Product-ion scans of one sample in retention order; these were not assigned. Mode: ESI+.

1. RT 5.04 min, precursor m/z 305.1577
- 95.0830:6
- 151.0145:8
- 166.9840:7
- 176.9523:7
- 178.9960:6
- 204.9951:8
- 218.8600:8
- 268.0243:9
- 275.0861:8
- 290.1012:9
- 305.1594:100

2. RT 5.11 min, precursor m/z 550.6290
- 234.0747:6
- 237.0852:4
- 308.8997:5
- 312.0788:5
- 338.1086:6
- 339.1145:4
- 408.0823:4
- 416.3590:5
- 424.9834:5
- 465.2288:6
- 475.8572:6
- 547.5376:4
- 550.6266:100

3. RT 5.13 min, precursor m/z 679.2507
- 149.0493:3
- 186.1259:3
- 195.1492:3
- 337.1051:45
- 338.1133:6
- 339.1018:3
- 340.1100:2
- 365.1370:100
- 366.1425:32
- 367.1341:2

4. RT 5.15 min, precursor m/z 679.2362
- 337.1050:75
- 338.1083:9
- 339.1241:3
- 365.1358:100
- 366.1381:16
- 366.1816:3
- 367.1415:9

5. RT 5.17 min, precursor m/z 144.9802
- 117.9646:7
- 121.9635:100
- 122.9616:4
- 123.9639:9
- 131.9604:12
- 133.9586:5
- 144.9801:25

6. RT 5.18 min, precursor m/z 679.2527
- 337.1051:44
- 338.1172:6
- 365.0750:4
- 365.1365:100
- 366.1378:19
- 367.1448:4

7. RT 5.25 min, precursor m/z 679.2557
- 337.1059:59
- 338.1080:15
- 365.1366:100
- 366.1396:28
- 367.1414:5
- 677.4799:7

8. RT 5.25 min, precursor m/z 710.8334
- 99.0750:7
- 108.0808:10
- 117.0858:9
- 195.8023:9
- 204.1538:10
- 226.9687:7
- 233.1857:12
- 243.1370:9
- 255.1617:6
- 293.7053:8
- 317.8927:11
- 331.2507:8
- 337.1063:11
- 337.1302:8
- 349.2701:8
- 351.2204:6
- 365.1369:100
- 365.2318:6
- 366.1549:9
- 395.2230:8
- 396.0617:7
- 419.3319:6
- 429.2665:9
- 440.8229:8
- 453.3505:6
- 505.3311:7
- 513.0051:6
- 514.3615:9
- 517.1231:7
- 538.7938:13
- 543.0034:9
- 552.0079:6
- 623.4169:8
- 642.8823:7
- 697.1713:11
- 707.1037:8

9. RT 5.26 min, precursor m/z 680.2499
- 337.1049:44
- 338.1068:9
- 365.1360:100
- 366.1391:18
- 367.1506:4
- 677.4897:4

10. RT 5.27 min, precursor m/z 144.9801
- 121.9393:3
- 121.9624:100
- 122.9540:2
- 123.9609:4
- 131.9600:27
- 134.0298:4
- 144.9788:34

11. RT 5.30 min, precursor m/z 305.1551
- 80.9404:5
- 107.9612:9
- 167.9927:10
- 261.0033:5
- 267.0127:5
- 305.1569:100

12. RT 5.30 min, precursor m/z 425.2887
- 102.0492:5
- 123.0331:3
- 162.9735:5
- 180.9868:3
- 227.0567:5
- 233.0285:4
- 233.1171:4
- 256.9693:6
- 311.1461:4
- 312.1218:4
- 316.8383:6
- 354.8153:5
- 365.1288:15
- 366.1421:4
- 370.1583:6
- 382.2259:3
- 384.7934:5
- 387.2170:3
- 403.2382:3
- 423.1801:3
- 423.2415:4
- 425.2887:100

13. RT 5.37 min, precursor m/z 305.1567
- 130.0650:8
- 154.0934:5
- 173.9714:6
- 231.8856:4
- 257.2273:5
- 267.1549:7
- 274.8774:5
- 285.0278:4
- 305.1584:100

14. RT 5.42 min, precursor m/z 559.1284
- 165.0781:3
- 197.1155:3
- 223.0570:3
- 224.0634:3
- 225.0495:4
- 230.0550:2
- 233.9510:3
- 256.9345:3
- 265.1337:3
- 268.9898:3
- 295.1656:3
- 297.0786:3
- 299.0756:5
- 305.0184:4
- 337.1051:11
- 337.1781:2
- 355.0646:3
- 357.0649:3
- 358.0717:3
- 359.0571:3
- 362.7734:2
- 372.0845:3
- 372.1147:3
- 373.0980:11
- 381.3542:3
- 388.0037:2
- 405.9419:3
- 410.0809:3
- 411.1647:2
- 446.1264:3
- 448.1032:3
- 459.4796:3
- 496.8956:3
- 516.1586:2
- 557.1732:3
- 559.1347:100

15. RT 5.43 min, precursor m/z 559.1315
- 108.0842:2
- 123.0413:1
- 133.0812:1
- 206.8899:2
- 210.0360:2
- 222.8871:2
- 223.0543:1
- 225.0611:4
- 265.0399:1
- 295.0169:2
- 301.0597:2
- 325.1613:2
- 336.6510:1
- 337.1367:2
- 355.0705:3
- 357.0617:5
- 357.1348:2
- 371.1080:3
- 372.1104:2
- 373.0919:4
- 374.1007:1
- 415.3637:1
- 431.0344:1
- 431.0893:2
- 444.4789:2
- 505.1078:2
- 549.5811:2
- 557.2971:1
- 557.3635:1
- 559.1325:100

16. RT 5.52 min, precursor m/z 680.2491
- 337.1052:41
- 338.1124:8
- 365.1358:100
- 366.1389:18
- 367.1411:3

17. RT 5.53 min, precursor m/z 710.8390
- 80.9428:9
- 108.0823:24
- 117.0862:20
- 118.0938:7
- 137.0988:6
- 157.1190:8
- 166.1283:26
- 175.1347:17
- 195.1464:22
- 195.8070:20
- 214.1344:6
- 224.9898:6
- 233.1693:6
- 235.1688:6
- 267.1242:6
- 273.1850:13
- 309.2325:6
- 336.2615:6
- 337.1092:13
- 338.1017:11
- 352.8428:6
- 365.1355:100
- 366.1371:46
- 367.1440:14
- 375.9411:6
- 376.2704:6
- 391.2651:6
- 395.0726:6
- 465.3437:6
- 485.3377:8
- 537.5087:7
- 563.3817:8
- 642.5142:7
- 689.0670:7
- 692.7002:6
- 709.1523:13

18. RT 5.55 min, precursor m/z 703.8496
- 99.0796:17
- 101.0928:18
- 108.0798:6
- 113.0529:6
- 117.0875:36
- 133.0762:8
- 137.1017:27
- 157.1188:6
- 159.1398:6
- 195.1483:20
- 198.1844:8
- 201.0140:6
- 233.1754:19
- 244.8931:8
- 252.1409:8
- 290.2045:8
- 292.2187:11
- 337.1066:41
- 341.1220:6
- 350.2508:7
- 359.9844:6
- 365.0510:6
- 365.1366:100
- 366.1422:16
- 406.3238:7
- 425.2876:7
- 519.2513:7
- 530.7033:8
- 550.3237:6
- 564.1273:6
- 567.0016:11
- 603.3369:6
- 682.9353:8
- 687.4869:8
- 691.0365:8
- 701.4598:8

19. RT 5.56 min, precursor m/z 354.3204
- 75.0188:8
- 79.0169:6
- 85.1028:5
- 99.0536:7
- 101.0329:11
- 115.0326:7
- 125.1272:6
- 131.0811:7
- 132.0869:5
- 145.0082:5
- 147.0834:23
- 149.0970:5
- 164.1097:5
- 167.9919:6
- 177.1260:5
- 202.0103:5
- 223.0934:5
- 245.2208:4
- 246.2285:7
- 247.2081:5
- 285.2598:5
- 293.2664:10
- 295.2832:9
- 303.3078:6
- 306.9619:5
- 311.2835:10
- 313.2374:5
- 313.2950:26
- 329.2926:7
- 331.3036:100
- 332.2402:7
- 332.3022:37
- 333.3032:15
- 352.1826:9
- 352.2835:6
- 354.3221:30

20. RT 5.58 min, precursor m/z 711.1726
- 108.0798:20
- 117.0739:7
- 137.1046:25
- 159.1346:5
- 175.1302:16
- 186.1211:5
- 215.1465:8
- 215.8180:12
- 247.0253:5
- 256.0836:5
- 259.1590:9
- 273.1995:6
- 281.1051:7
- 321.3442:8
- 330.2553:8
- 331.2521:7
- 337.1055:19
- 338.0920:10
- 365.1394:100
- 366.1418:24
- 367.1352:5
- 372.2256:5
- 389.2451:6
- 393.7507:6
- 398.2623:7
- 416.3041:5
- 525.4135:15
- 545.4181:5
- 553.4989:5
- 554.3596:5
- 564.3823:8
- 661.4094:6
- 675.4489:5
- 707.5927:6
- 708.5979:5
- 709.1577:8

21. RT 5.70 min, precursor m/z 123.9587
- 83.0560:25
- 115.9566:15
- 123.9602:100

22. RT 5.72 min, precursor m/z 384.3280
- 104.9474:3
- 105.0287:5
- 109.1076:2
- 111.1098:3
- 115.9538:2
- 137.0504:3
- 222.2367:2
- 252.9029:2
- 257.0259:3
- 262.1198:3
- 318.9427:3
- 321.3274:3
- 338.3394:9
- 346.0976:3
- 351.3022:3
- 358.0864:3
- 366.2758:2
- 368.1129:2
- 377.9772:2
- 382.0834:2
- 382.2268:3
- 382.4099:2
- 384.3308:100

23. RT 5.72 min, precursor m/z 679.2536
- 337.1037:45
- 338.1069:8
- 339.1108:2
- 365.1364:100
- 366.1412:21

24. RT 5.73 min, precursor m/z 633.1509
- 108.0803:2
- 173.0718:2
- 199.0926:2
- 223.0537:3
- 225.0589:2
- 226.0583:4
- 227.1478:2
- 228.0452:2
- 235.0999:2
- 268.9533:2
- 269.1490:3
- 281.0505:3
- 282.0513:4
- 285.0109:3
- 293.1359:4
- 295.9601:3
- 298.0903:5
- 337.1064:6
- 338.1097:2
- 357.0721:5
- 358.0779:3
- 358.9278:2
- 371.0940:3
- 372.0970:3
- 373.0940:7
- 373.7991:2
- 446.1126:4
- 449.1060:2
- 463.1777:3
- 467.3138:2
- 531.0417:2
- 531.4868:3
- 631.3192:4
- 631.4500:4
- 631.5395:3
- 633.1524:100

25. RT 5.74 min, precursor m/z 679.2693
- 337.1051:49
- 338.1122:11
- 365.1353:100
- 366.1396:25

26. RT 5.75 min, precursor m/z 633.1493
- 133.0967:1
- 141.0182:1
- 184.1356:2
- 187.1263:2
- 223.0628:5
- 224.0667:2
- 225.0602:5
- 226.0406:1
- 239.0933:2
- 250.2506:2
- 281.0555:3
- 300.0654:2
- 307.0183:2
- 323.1458:2
- 337.1113:2
- 355.0564:2
- 356.0726:3
- 357.0652:5
- 358.0520:1
- 359.0543:2
- 360.0266:2
- 365.1375:3
- 371.1001:7
- 372.1128:3
- 373.0938:6
- 374.1018:3
- 432.0888:3
- 446.1273:1
- 447.1041:3
- 448.1042:3
- 467.2932:2
- 491.3405:1
- 511.9805:1
- 549.8655:2
- 619.9921:1
- 633.1491:100

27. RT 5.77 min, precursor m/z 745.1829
- 83.0827:8
- 117.0868:10
- 157.1223:14
- 166.1238:16
- 201.8602:6
- 218.1736:6
- 227.9847:6
- 231.1361:7
- 232.1134:7
- 256.9140:6
- 267.1769:7
- 273.0616:7
- 286.8658:6
- 291.2139:9
- 298.8818:9
- 307.9512:8
- 337.1062:11
- 344.8990:8
- 355.0591:6
- 359.0251:7
- 364.2518:7
- 366.1390:10
- 376.1895:8
- 393.3559:6
- 415.0349:8
- 431.2767:6
- 450.2993:9
- 478.5845:7
- 490.3687:9
- 612.4045:8
- 680.0322:8
- 681.4863:7
- 742.5413:6
- 743.1966:12
- 743.5582:9
- 745.1824:100

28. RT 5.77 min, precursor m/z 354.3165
- 95.0078:19
- 97.0963:20
- 103.0533:14
- 113.0650:22
- 113.0784:18
- 117.0661:22
- 121.0660:14
- 131.0873:15
- 145.0747:14
- 148.0792:21
- 149.0499:18
- 163.1226:18
- 181.0812:14
- 211.1897:17
- 289.2489:14
- 295.2607:26
- 296.0307:13
- 313.2972:54
- 331.3033:100
- 332.3005:54
- 334.3156:15
- 349.3135:45

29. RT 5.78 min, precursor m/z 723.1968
- 79.0630:12
- 87.0405:12
- 99.0770:9
- 107.8985:8
- 108.0797:29
- 115.0725:14
- 117.0873:100
- 118.0888:14
- 133.0796:8
- 135.0979:11
- 137.1074:20
- 175.1307:65
- 185.1153:10
- 195.1460:18
- 204.1530:18
- 233.1793:24
- 244.1640:10
- 251.1828:8
- 253.2153:11
- 291.2193:14
- 304.1110:9
- 311.2169:9
- 330.7360:10
- 337.1102:21
- 349.2656:9
- 371.2505:10
- 441.3247:14
- 447.2825:11
- 465.3253:9
- 473.3098:10
- 538.9393:10
- 685.4366:11
- 720.5197:9
- 721.3430:10
- 721.4657:9
- 721.5735:10

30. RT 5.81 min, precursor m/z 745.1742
- 101.0920:7
- 117.0882:8
- 175.1314:11
- 195.1398:10
- 215.1632:8
- 227.0252:8
- 227.8190:12
- 257.1621:8
- 291.1512:11
- 309.2150:8
- 321.0522:12
- 358.2256:10
- 365.1396:13
- 383.2733:7
- 389.2507:9
- 406.3230:7
- 408.2533:9
- 438.7943:11
- 439.7430:11
- 467.3052:8
- 469.6675:8
- 525.3544:8
- 526.3488:8
- 554.3577:7
- 575.3521:8
- 575.5154:7
- 577.1337:8
- 604.5084:7
- 635.8217:11
- 640.4287:11
- 674.9474:10
- 700.3867:12
- 743.1839:9
- 743.5284:9
- 745.1772:100

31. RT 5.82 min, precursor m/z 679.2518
- 337.1046:40
- 338.1072:11
- 339.1148:2
- 365.1375:100
- 366.1408:22
- 367.1439:4

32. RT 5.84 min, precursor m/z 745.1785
- 83.0804:6
- 104.0654:7
- 108.0829:13
- 117.0869:15
- 147.0663:7
- 175.1288:11
- 181.1248:6
- 184.0729:5
- 199.0099:8
- 206.1413:8
- 262.0486:8
- 299.0642:7
- 301.0551:6
- 307.1815:8
- 339.1016:8
- 386.2297:8
- 386.9127:6
- 399.2489:7
- 409.2741:8
- 428.1936:6
- 434.9117:6
- 438.2949:8
- 467.8253:7
- 499.3359:6
- 538.4289:7
- 583.9028:5
- 605.4247:5
- 620.4029:5
- 620.8930:6
- 641.4225:6
- 721.3516:8
- 738.5059:5
- 743.3788:8
- 743.4230:8
- 743.5502:7
- 745.1721:100

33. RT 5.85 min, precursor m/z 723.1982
- 87.0383:23
- 99.0413:7
- 99.0774:14
- 101.0935:12
- 108.0827:78
- 115.0702:29
- 117.0881:100
- 118.0933:9
- 137.1024:31
- 157.1215:17
- 166.1232:38
- 173.1148:16
- 175.1309:83
- 176.1340:8
- 195.1313:7
- 204.1552:23
- 215.1628:10
- 224.1658:19
- 233.1758:64
- 234.1698:6
- 251.1877:8
- 253.1809:7
- 270.1989:7
- 273.1844:8
- 291.2174:22
- 291.7102:9
- 292.2179:11
- 337.1081:24
- 349.2571:17
- 365.1279:11
- 367.2565:7
- 407.3069:9
- 425.2973:11
- 438.7821:7
- 685.4221:12
- 698.9813:7

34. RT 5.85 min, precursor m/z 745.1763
- 99.0758:5
- 108.0888:5
- 117.0849:10
- 118.0966:5
- 224.1800:5
- 227.1292:5
- 281.0491:5
- 291.2113:5
- 299.0640:7
- 300.2942:6
- 301.0605:6
- 305.8731:5
- 351.2154:5
- 358.1987:5
- 359.0162:4
- 380.2463:5
- 429.0513:5
- 431.0858:8
- 450.2386:6
- 497.3443:4
- 524.3694:4
- 554.4040:7
- 604.5244:4
- 617.4096:7
- 693.3958:5
- 737.8504:5
- 739.3069:6
- 743.2036:9
- 743.4314:5
- 743.5095:6
- 745.1816:100

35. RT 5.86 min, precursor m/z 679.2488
- 337.1045:46
- 338.1108:7
- 339.1062:2
- 365.1354:100
- 366.1388:24
- 367.1424:2

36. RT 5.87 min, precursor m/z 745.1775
- 115.0679:13
- 117.0865:6
- 166.0765:5
- 175.1329:15
- 196.1369:5
- 209.0323:5
- 215.1600:7
- 222.1254:4
- 233.1679:5
- 255.1536:4
- 267.1759:4
- 291.2117:5
- 302.1946:4
- 331.2099:5
- 349.1847:5
- 352.2219:6
- 363.9238:5
- 409.2900:5
- 438.8015:7
- 466.8263:5
- 467.0510:5
- 505.3280:5
- 554.3541:4
- 575.1172:5
- 584.4169:5
- 679.4592:4
- 699.9741:5
- 734.1569:6
- 735.6167:7
- 740.2236:6
- 740.6218:5
- 741.4020:5
- 742.8381:5
- 743.3794:6
- 743.5291:7
- 745.1809:100

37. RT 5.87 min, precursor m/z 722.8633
- 87.0384:15
- 99.0753:25
- 108.0806:54
- 115.0716:15
- 117.0886:100
- 118.0906:9
- 137.1035:21
- 157.1221:15
- 166.1292:40
- 167.1312:10
- 173.1124:25
- 175.1321:94
- 176.1366:9
- 177.1701:10
- 224.1663:9
- 233.1739:58
- 243.8091:8
- 291.2163:12
- 291.2528:8
- 291.7195:10
- 292.2269:12
- 298.9012:10
- 299.0005:8
- 309.2373:9
- 349.2713:17
- 365.2480:9
- 367.2699:15
- 413.1720:10
- 425.3145:13
- 437.2754:11
- 438.2818:9
- 483.3443:8
- 484.3563:12
- 558.4112:9
- 685.4436:12
- 715.5243:9

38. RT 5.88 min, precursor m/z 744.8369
- 108.0823:4
- 117.0877:8
- 175.1341:4
- 267.1752:14
- 273.1830:7
- 290.8484:5
- 291.2152:4
- 303.0582:4
- 303.2018:5
- 305.8629:4
- 317.8942:4
- 325.8921:4
- 355.0738:5
- 366.1461:4
- 387.2577:4
- 407.2961:5
- 415.0778:4
- 455.7494:4
- 467.8060:4
- 524.6896:5
- 525.3605:5
- 530.3147:4
- 554.3736:11
- 583.3953:4
- 652.6386:4
- 686.8726:5
- 737.8444:4
- 740.3251:4
- 741.5499:4
- 741.6708:4
- 743.1948:13
- 744.8417:100

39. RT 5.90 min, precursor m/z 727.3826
- 87.0400:7
- 99.0734:9
- 108.0816:10
- 117.0856:45
- 137.1044:14
- 159.1343:9
- 166.1314:11
- 175.1305:18
- 177.1134:7
- 186.1218:16
- 195.1500:6
- 195.8016:7
- 206.1367:8
- 214.1350:7
- 224.1682:15
- 233.1731:19
- 262.1939:7
- 273.1930:11
- 291.2134:12
- 302.2287:6
- 337.1042:100
- 338.1166:12
- 356.0916:6
- 360.2591:7
- 369.2734:8
- 389.2579:9
- 432.3228:6
- 496.4533:7
- 504.3172:7
- 505.3324:7
- 547.3744:6
- 563.3799:6
- 622.4245:7
- 664.4481:5
- 725.4995:25
- 725.8274:22

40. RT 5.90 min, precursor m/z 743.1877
- 108.0811:100
- 117.0871:45
- 118.0898:37
- 137.1065:63
- 158.1245:32
- 175.1293:35
- 186.1176:44
- 195.1478:35
- 204.1544:40
- 207.0402:48
- 214.1328:48
- 239.0878:43
- 251.1852:40
- 254.1729:44
- 261.1309:44
- 306.2166:53
- 331.2150:37
- 333.1746:39
- 337.1031:99
- 356.0669:51
- 363.9114:39
- 403.1768:39
- 414.2644:36
- 423.7703:47
- 427.2395:33
- 472.9800:37
- 485.3721:44
- 489.3216:47
- 571.3846:56
- 583.3806:48
- 619.6068:37
- 621.4142:51
- 722.7089:51
- 733.1665:41
- 739.6027:49
- 740.9542:75

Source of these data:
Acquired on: maXis
Run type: blank
Title: DrugMetabolism
Repository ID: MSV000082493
